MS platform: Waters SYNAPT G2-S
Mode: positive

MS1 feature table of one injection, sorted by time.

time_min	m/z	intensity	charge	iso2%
0.71	263.179	2.1e4	1	-
0.71	754.371	2.1e4	1	-
0.71	393.136	2.0e4	1	19
0.71	275.199	2.0e4	1	-
0.71	239.179	2.0e4	1	-
0.71	331.226	2.0e4	-	-
0.71	359.239	1.9e4	1	-
0.71	767.368	1.9e4	-	-
0.71	233.153	1.8e4	-	-
0.71	145.101	1.8e4	-	-
0.71	707.379	1.7e4	-	-
0.71	211.111	1.7e4	-	-
0.71	373.168	1.6e4	-	-
0.71	711.402	1.6e4	1	-
0.71	651.422	1.6e4	1	-
0.71	745.360	1.6e4	-	-
0.71	183.116	1.5e4	-	-
0.71	131.085	1.5e4	-	-
0.71	169.101	1.5e4	-	-
0.71	315.194	1.5e4	1	-
0.71	215.106	1.5e4	-	-
0.71	187.111	1.4e4	-	-
0.71	171.116	1.4e4	-	-
0.71	387.143	1.4e4	-	-
0.71	185.096	1.4e4	-	-
0.71	128.062	1.3e4	-	-
0.71	173.096	1.3e4	-	-
0.71	480.178	1.3e4	1	-
0.71	669.434	1.3e4	-	-
0.71	411.147	1.3e4	-	-
0.71	349.236	1.3e4	-	-
0.71	187.148	1.3e4	-	-
0.71	129.069	1.3e4	-	-
0.71	203.142	1.3e4	-	-
0.71	155.085	1.3e4	-	-
0.71	448.154	1.2e4	1	-
0.71	595.270	1.2e4	-	-
0.71	613.279	1.2e4	-	-
0.71	161.096	1.2e4	-	-
0.71	173.132	1.2e4	-	-
0.71	333.205	1.2e4	1	-
0.71	157.101	1.2e4	-	-
0.71	229.121	1.1e4	-	-
0.71	302.082	1.1e4	-	-
0.71	657.366	1.1e4	-	-
0.71	141.069	1.1e4	-	-
0.71	159.080	1.1e4	-	-
0.71	739.364	1.0e4	-	-
0.71	203.106	1.0e4	-	-
0.71	197.132	9.9e3	-	-
0.71	145.065	9.9e3	-	-
0.71	159.116	9.8e3	-	-
0.71	331.189	9.4e3	-	-
0.71	225.126	9.4e3	-	-
0.71	147.080	9.2e3	-	-
0.71	738.357	9.0e3	-	-
0.71	199.111	9.0e3	-	-
0.71	409.186	8.9e3	-	-
0.71	1149.542	8.9e3	-	-
0.71	143.085	8.6e3	-	-
0.71	365.155	8.6e3	-	-
0.71	197.095	8.4e3	-	-
0.71	201.090	8.3e3	-	-
0.71	161.132	8.3e3	-	-
0.71	189.127	8.2e3	-	-
0.71	217.158	8.1e3	-	-
0.71	805.269	8.1e3	-	-
0.71	239.145	8.0e3	-	-
0.71	171.080	7.8e3	-	-
0.71	818.302	7.7e3	-	-
0.71	115.054	7.6e3	-	-
0.71	152.061	7.5e3	-	-
0.71	203.179	7.2e3	-	-
0.71	165.070	7.1e3	-	-
0.71	149.096	7.1e3	-	-
0.71	117.070	6.8e3	-	-
0.71	415.149	6.7e3	-	-
0.71	319.134	6.6e3	-	-
0.71	233.116	6.6e3	-	-
0.71	217.122	6.6e3	-	-
0.71	425.162	6.5e3	-	-
0.71	237.163	6.4e3	-	-
0.71	175.111	6.3e3	-	-
0.71	219.137	6.2e3	-	-
0.71	133.065	6.2e3	-	-
0.71	451.224	6.1e3	-	-
0.71	153.069	6.1e3	-	-
0.71	185.132	6.1e3	-	-
0.71	297.184	5.9e3	-	-
0.71	213.127	5.7e3	-	-
0.71	434.162	5.7e3	-	-
0.71	235.168	5.7e3	-	-
0.71	118.065	5.6e3	-	-
0.71	243.137	5.6e3	-	-
0.71	133.101	5.5e3	-	-
0.71	243.210	5.5e3	-	-
0.71	387.174	5.5e3	-	-
0.71	287.199	5.4e3	-	-
0.71	205.158	5.3e3	-	-
0.71	313.178	5.3e3	-	-
